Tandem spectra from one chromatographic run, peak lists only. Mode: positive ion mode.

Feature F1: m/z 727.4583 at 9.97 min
mz 134.982 intensity 4 / mz 184.073 intensity 6 / mz 203.075 intensity 3 / mz 209.086 intensity 3 / mz 210.118 intensity 3 / mz 264.285 intensity 3 / mz 341.243 intensity 4 / mz 367.143 intensity 3 / mz 392.324 intensity 3 / mz 404.911 intensity 4 / mz 445.184 intensity 4 / mz 470.882 intensity 3 / mz 542.486 intensity 4 / mz 589.559 intensity 5 / mz 590.556 intensity 4 / mz 597.185 intensity 3 / mz 636.309 intensity 3 / mz 727.460 intensity 100

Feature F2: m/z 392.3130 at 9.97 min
mz 131.000 intensity 7 / mz 149.022 intensity 6 / mz 165.980 intensity 6 / mz 180.956 intensity 6 / mz 204.986 intensity 7 / mz 234.976 intensity 8 / mz 253.082 intensity 7 / mz 264.281 intensity 7 / mz 281.196 intensity 6 / mz 331.300 intensity 7 / mz 340.369 intensity 7 / mz 349.208 intensity 6 / mz 350.988 intensity 7 / mz 371.273 intensity 8 / mz 372.774 intensity 7 / mz 380.758 intensity 9 / mz 390.295 intensity 9 / mz 392.312 intensity 100

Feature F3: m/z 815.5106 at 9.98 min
mz 146.986 intensity 5 / mz 176.059 intensity 7 / mz 184.073 intensity 54 / mz 185.076 intensity 6 / mz 212.160 intensity 5 / mz 266.980 intensity 6 / mz 273.145 intensity 5 / mz 281.109 intensity 7 / mz 294.960 intensity 6 / mz 324.208 intensity 5 / mz 463.247 intensity 5 / mz 566.749 intensity 5 / mz 750.227 intensity 5 / mz 769.366 intensity 6 / mz 772.870 intensity 5 / mz 796.883 intensity 5 / mz 813.677 intensity 11 / mz 815.512 intensity 100

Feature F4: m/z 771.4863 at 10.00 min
mz 135.005 intensity 3 / mz 150.054 intensity 3 / mz 153.058 intensity 3 / mz 164.016 intensity 2 / mz 184.069 intensity 3 / mz 287.137 intensity 3 / mz 325.938 intensity 2 / mz 399.046 intensity 2 / mz 461.835 intensity 3 / mz 525.042 intensity 3 / mz 553.200 intensity 2 / mz 622.221 intensity 3 / mz 640.153 intensity 2 / mz 650.570 intensity 2 / mz 666.438 intensity 3 / mz 691.264 intensity 3 / mz 768.571 intensity 2 / mz 771.483 intensity 100

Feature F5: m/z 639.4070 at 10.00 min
mz 141.009 intensity 3 / mz 170.087 intensity 4 / mz 202.081 intensity 3 / mz 216.097 intensity 3 / mz 232.090 intensity 4 / mz 233.961 intensity 3 / mz 260.931 intensity 4 / mz 271.160 intensity 4 / mz 289.114 intensity 4 / mz 290.136 intensity 3 / mz 327.229 intensity 3 / mz 375.197 intensity 5 / mz 396.248 intensity 4 / mz 454.915 intensity 3 / mz 590.168 intensity 3 / mz 602.146 intensity 3 / mz 617.163 intensity 3 / mz 639.406 intensity 100

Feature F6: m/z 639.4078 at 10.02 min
mz 199.099 intensity 3 / mz 287.147 intensity 4 / mz 305.118 intensity 3 / mz 327.224 intensity 3 / mz 328.240 intensity 4 / mz 337.105 intensity 4 / mz 359.201 intensity 2 / mz 445.196 intensity 2 / mz 455.064 intensity 3 / mz 460.202 intensity 3 / mz 513.284 intensity 2 / mz 553.297 intensity 3 / mz 554.294 intensity 4 / mz 572.182 intensity 2 / mz 606.485 intensity 3 / mz 617.489 intensity 2 / mz 637.474 intensity 3 / mz 639.406 intensity 100

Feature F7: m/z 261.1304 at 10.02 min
mz 107.088 intensity 8 / mz 120.933 intensity 8 / mz 138.025 intensity 13 / mz 165.160 intensity 10 / mz 166.976 intensity 10 / mz 189.954 intensity 9 / mz 197.046 intensity 6 / mz 200.923 intensity 9 / mz 203.142 intensity 13 / mz 222.190 intensity 7 / mz 223.098 intensity 8 / mz 238.030 intensity 8 / mz 239.038 intensity 7 / mz 243.158 intensity 9 / mz 249.105 intensity 11 / mz 259.117 intensity 8 / mz 259.280 intensity 19 / mz 261.131 intensity 100

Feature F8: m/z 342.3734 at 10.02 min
mz 94.064 intensity 8 / mz 130.995 intensity 10 / mz 159.031 intensity 10 / mz 163.075 intensity 9 / mz 174.183 intensity 18 / mz 175.964 intensity 10 / mz 196.973 intensity 8 / mz 209.161 intensity 9 / mz 212.235 intensity 9 / mz 226.994 intensity 9 / mz 230.244 intensity 17 / mz 268.997 intensity 8 / mz 287.147 intensity 9 / mz 294.321 intensity 11 / mz 305.320 intensity 10 / mz 325.338 intensity 8 / mz 340.721 intensity 9 / mz 342.373 intensity 100

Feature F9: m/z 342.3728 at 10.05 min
mz 104.050 intensity 7 / mz 145.105 intensity 10 / mz 153.053 intensity 8 / mz 163.078 intensity 9 / mz 174.187 intensity 8 / mz 177.010 intensity 8 / mz 185.940 intensity 9 / mz 212.232 intensity 7 / mz 226.254 intensity 8 / mz 230.248 intensity 13 / mz 239.235 intensity 8 / mz 250.017 intensity 7 / mz 273.115 intensity 7 / mz 287.994 intensity 8 / mz 310.317 intensity 7 / mz 311.735 intensity 8 / mz 340.283 intensity 10 / mz 342.372 intensity 100

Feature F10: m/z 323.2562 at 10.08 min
mz 97.095 intensity 13 / mz 119.088 intensity 9 / mz 135.007 intensity 15 / mz 135.121 intensity 14 / mz 149.102 intensity 12 / mz 149.131 intensity 13 / mz 150.972 intensity 11 / mz 165.163 intensity 12 / mz 230.954 intensity 11 / mz 234.921 intensity 9 / mz 258.138 intensity 11 / mz 277.017 intensity 9 / mz 285.272 intensity 9 / mz 292.075 intensity 9 / mz 303.248 intensity 10 / mz 305.254 intensity 9 / mz 321.240 intensity 9 / mz 323.253 intensity 100

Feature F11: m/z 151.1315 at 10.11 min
mz 120.082 intensity 9 / mz 134.097 intensity 40 / mz 135.104 intensity 100 / mz 136.108 intensity 19 / mz 151.131 intensity 27

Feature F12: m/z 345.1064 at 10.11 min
mz 115.042 intensity 5 / mz 156.139 intensity 8 / mz 163.083 intensity 5 / mz 173.092 intensity 5 / mz 195.140 intensity 4 / mz 209.933 intensity 3 / mz 233.088 intensity 5 / mz 251.959 intensity 5 / mz 287.316 intensity 4 / mz 300.174 intensity 5 / mz 305.150 intensity 4 / mz 305.198 intensity 5 / mz 317.134 intensity 4 / mz 337.880 intensity 5 / mz 342.371 intensity 4 / mz 343.221 intensity 5 / mz 343.378 intensity 7 / mz 345.106 intensity 100

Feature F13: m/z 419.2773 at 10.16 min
mz 127.044 intensity 3 / mz 163.953 intensity 3 / mz 171.064 intensity 3 / mz 184.074 intensity 5 / mz 187.068 intensity 3 / mz 199.085 intensity 3 / mz 199.192 intensity 3 / mz 222.038 intensity 3 / mz 264.275 intensity 3 / mz 291.953 intensity 3 / mz 293.140 intensity 10 / mz 320.998 intensity 3 / mz 331.215 intensity 3 / mz 333.165 intensity 4 / mz 345.108 intensity 3 / mz 388.196 intensity 3 / mz 410.118 intensity 3 / mz 419.276 intensity 100

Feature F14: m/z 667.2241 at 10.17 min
mz 156.139 intensity 11 / mz 157.140 intensity 8 / mz 184.070 intensity 6 / mz 193.999 intensity 5 / mz 322.244 intensity 4 / mz 345.106 intensity 100 / mz 345.239 intensity 11 / mz 346.110 intensity 24 / mz 346.243 intensity 5 / mz 346.658 intensity 5 / mz 347.096 intensity 16 / mz 365.794 intensity 4 / mz 368.979 intensity 5 / mz 458.211 intensity 4 / mz 551.292 intensity 4 / mz 630.194 intensity 5

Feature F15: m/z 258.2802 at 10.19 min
mz 104.080 intensity 23 / mz 164.981 intensity 21 / mz 172.964 intensity 22 / mz 186.940 intensity 19 / mz 198.215 intensity 23 / mz 211.149 intensity 28 / mz 217.151 intensity 18 / mz 222.994 intensity 22 / mz 223.041 intensity 27 / mz 240.150 intensity 10 / mz 256.223 intensity 21 / mz 256.306 intensity 18 / mz 258.278 intensity 100

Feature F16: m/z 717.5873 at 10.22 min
mz 104.104 intensity 15 / mz 127.149 intensity 13 / mz 166.087 intensity 16 / mz 172.120 intensity 15 / mz 184.073 intensity 100 / mz 185.076 intensity 14 / mz 299.206 intensity 12 / mz 375.250 intensity 14 / mz 376.251 intensity 13 / mz 435.188 intensity 11 / mz 493.305 intensity 13 / mz 519.099 intensity 15 / mz 548.622 intensity 15 / mz 577.553 intensity 19 / mz 616.169 intensity 16 / mz 642.438 intensity 12 / mz 692.157 intensity 11 / mz 717.581 intensity 52

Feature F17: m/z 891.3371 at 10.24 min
mz 245.984 intensity 8 / mz 270.315 intensity 51 / mz 271.315 intensity 19 / mz 418.283 intensity 7 / mz 527.188 intensity 7 / mz 540.014 intensity 10 / mz 557.501 intensity 7 / mz 558.018 intensity 9 / mz 573.015 intensity 8 / mz 617.276 intensity 7 / mz 621.511 intensity 9 / mz 622.029 intensity 100 / mz 623.040 intensity 11 / mz 624.036 intensity 7 / mz 671.698 intensity 9 / mz 710.796 intensity 8 / mz 723.400 intensity 7 / mz 815.786 intensity 8

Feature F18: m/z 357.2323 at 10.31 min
mz 100.072 intensity 26 / mz 141.006 intensity 15 / mz 151.148 intensity 13 / mz 162.866 intensity 21 / mz 180.087 intensity 14 / mz 184.070 intensity 14 / mz 204.086 intensity 16 / mz 245.987 intensity 13 / mz 278.282 intensity 13 / mz 283.258 intensity 24 / mz 288.163 intensity 16 / mz 299.117 intensity 13 / mz 310.305 intensity 26 / mz 338.340 intensity 100 / mz 339.219 intensity 39 / mz 339.347 intensity 47 / mz 343.113 intensity 16 / mz 355.285 intensity 23

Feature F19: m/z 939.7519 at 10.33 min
mz 321.204 intensity 8 / mz 323.260 intensity 12 / mz 339.219 intensity 35 / mz 341.201 intensity 6 / mz 357.230 intensity 50 / mz 358.221 intensity 7 / mz 375.242 intensity 16 / mz 376.247 intensity 8 / mz 419.265 intensity 6 / mz 521.138 intensity 8 / mz 616.169 intensity 6 / mz 639.485 intensity 100 / mz 640.489 intensity 59 / mz 641.492 intensity 21 / mz 643.480 intensity 7 / mz 644.007 intensity 7 / mz 656.167 intensity 6 / mz 657.196 intensity 7

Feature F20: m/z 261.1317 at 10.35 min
mz 131.004 intensity 10 / mz 133.005 intensity 10 / mz 146.995 intensity 10 / mz 158.994 intensity 17 / mz 168.972 intensity 10 / mz 178.103 intensity 12 / mz 183.040 intensity 16 / mz 201.126 intensity 10 / mz 204.146 intensity 13 / mz 209.080 intensity 10 / mz 219.908 intensity 10 / mz 221.031 intensity 11 / mz 228.231 intensity 11 / mz 239.146 intensity 9 / mz 249.967 intensity 11 / mz 259.200 intensity 15 / mz 259.281 intensity 10 / mz 261.131 intensity 100

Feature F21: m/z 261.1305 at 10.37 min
mz 100.991 intensity 8 / mz 145.900 intensity 8 / mz 148.052 intensity 12 / mz 151.011 intensity 6 / mz 161.093 intensity 8 / mz 199.057 intensity 11 / mz 205.034 intensity 7 / mz 214.966 intensity 6 / mz 222.195 intensity 6 / mz 228.084 intensity 10 / mz 245.067 intensity 7 / mz 247.115 intensity 8 / mz 251.139 intensity 12 / mz 256.006 intensity 6 / mz 258.285 intensity 6 / mz 259.156 intensity 10 / mz 259.299 intensity 9 / mz 261.131 intensity 100

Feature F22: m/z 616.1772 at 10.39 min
mz 135.012 intensity 9 / mz 227.192 intensity 5 / mz 234.074 intensity 6 / mz 244.077 intensity 5 / mz 295.120 intensity 6 / mz 474.092 intensity 5 / mz 498.146 intensity 12 / mz 533.655 intensity 5 / mz 540.019 intensity 5 / mz 557.073 intensity 5 / mz 557.163 intensity 63 / mz 558.161 intensity 35 / mz 559.166 intensity 9 / mz 562.417 intensity 7 / mz 578.636 intensity 5 / mz 583.131 intensity 5 / mz 614.182 intensity 6 / mz 616.175 intensity 100

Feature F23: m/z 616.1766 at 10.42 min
mz 229.077 intensity 7 / mz 338.968 intensity 6 / mz 386.946 intensity 6 / mz 397.120 intensity 5 / mz 404.899 intensity 6 / mz 423.030 intensity 7 / mz 485.039 intensity 5 / mz 495.452 intensity 7 / mz 498.150 intensity 17 / mz 500.149 intensity 6 / mz 525.964 intensity 5 / mz 557.162 intensity 60 / mz 557.266 intensity 5 / mz 558.169 intensity 30 / mz 561.398 intensity 5 / mz 569.942 intensity 6 / mz 614.173 intensity 6 / mz 616.174 intensity 100

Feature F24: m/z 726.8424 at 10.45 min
mz 105.110 intensity 15 / mz 125.004 intensity 14 / mz 184.076 intensity 11 / mz 236.097 intensity 14 / mz 246.919 intensity 13 / mz 260.879 intensity 11 / mz 342.892 intensity 12 / mz 356.892 intensity 12 / mz 385.182 intensity 15 / mz 394.888 intensity 100 / mz 395.884 intensity 14 / mz 396.890 intensity 46 / mz 397.882 intensity 19 / mz 398.883 intensity 18 / mz 553.448 intensity 12 / mz 570.122 intensity 12 / mz 589.547 intensity 15 / mz 617.103 intensity 16

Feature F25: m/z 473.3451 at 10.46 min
mz 121.108 intensity 7 / mz 135.003 intensity 7 / mz 163.105 intensity 6 / mz 191.994 intensity 6 / mz 204.078 intensity 6 / mz 217.970 intensity 8 / mz 220.047 intensity 6 / mz 313.219 intensity 7 / mz 326.071 intensity 9 / mz 327.229 intensity 7 / mz 336.926 intensity 7 / mz 342.377 intensity 7 / mz 426.809 intensity 7 / mz 426.838 intensity 7 / mz 440.660 intensity 7 / mz 456.228 intensity 7 / mz 471.252 intensity 9 / mz 473.344 intensity 100

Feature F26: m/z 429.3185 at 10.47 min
mz 116.050 intensity 8 / mz 156.995 intensity 6 / mz 162.955 intensity 12 / mz 185.057 intensity 8 / mz 248.001 intensity 11 / mz 311.300 intensity 8 / mz 313.202 intensity 6 / mz 318.216 intensity 8 / mz 339.954 intensity 8 / mz 339.994 intensity 8 / mz 369.037 intensity 9 / mz 382.134 intensity 7 / mz 382.909 intensity 6 / mz 389.208 intensity 9 / mz 406.001 intensity 6 / mz 409.361 intensity 7 / mz 427.241 intensity 6 / mz 429.317 intensity 100

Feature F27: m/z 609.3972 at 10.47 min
mz 116.061 intensity 14 / mz 250.247 intensity 12 / mz 262.270 intensity 17 / mz 279.184 intensity 16 / mz 287.121 intensity 15 / mz 323.198 intensity 12 / mz 327.222 intensity 14 / mz 337.149 intensity 15 / mz 402.952 intensity 13 / mz 425.404 intensity 12 / mz 469.259 intensity 12 / mz 471.223 intensity 13 / mz 478.204 intensity 16 / mz 523.275 intensity 14 / mz 564.832 intensity 13 / mz 581.411 intensity 16 / mz 595.110 intensity 13 / mz 609.396 intensity 100

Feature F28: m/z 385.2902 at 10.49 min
mz 133.051 intensity 13 / mz 134.077 intensity 12 / mz 176.960 intensity 14 / mz 248.151 intensity 20 / mz 294.932 intensity 12 / mz 316.936 intensity 13 / mz 323.116 intensity 13 / mz 325.227 intensity 13 / mz 327.230 intensity 29 / mz 327.258 intensity 12 / mz 341.008 intensity 12 / mz 345.235 intensity 12 / mz 346.124 intensity 15 / mz 355.004 intensity 14 / mz 359.990 intensity 15 / mz 360.258 intensity 15 / mz 361.256 intensity 17 / mz 385.292 intensity 100

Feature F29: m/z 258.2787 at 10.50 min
mz 91.062 intensity 29 / mz 139.007 intensity 14 / mz 166.963 intensity 24 / mz 173.963 intensity 13 / mz 179.962 intensity 40 / mz 186.919 intensity 31 / mz 187.120 intensity 21 / mz 196.968 intensity 26 / mz 196.990 intensity 40 / mz 214.975 intensity 23 / mz 226.080 intensity 21 / mz 226.850 intensity 13 / mz 235.147 intensity 14 / mz 235.171 intensity 32 / mz 256.255 intensity 15 / mz 256.303 intensity 23 / mz 258.278 intensity 100

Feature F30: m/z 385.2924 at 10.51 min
mz 154.940 intensity 8 / mz 171.038 intensity 8 / mz 180.959 intensity 8 / mz 231.008 intensity 8 / mz 264.272 intensity 7 / mz 270.942 intensity 8 / mz 315.205 intensity 9 / mz 319.047 intensity 8 / mz 326.229 intensity 8 / mz 327.230 intensity 7 / mz 328.248 intensity 8 / mz 356.926 intensity 10 / mz 364.752 intensity 11 / mz 372.109 intensity 7 / mz 372.286 intensity 12 / mz 373.796 intensity 12 / mz 383.345 intensity 8 / mz 385.290 intensity 100

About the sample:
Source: Lactobacillus fermentum
Acquired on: maXis
Preparation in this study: Biofilm ethyl acetate extraction, then acetonitrile/methanol; UHPLC Kinetex C18 with maXis qTOF, positive ESI, m/z 100-2000, data-dependent MS/MS.
Sample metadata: material: biofilm extract
Title: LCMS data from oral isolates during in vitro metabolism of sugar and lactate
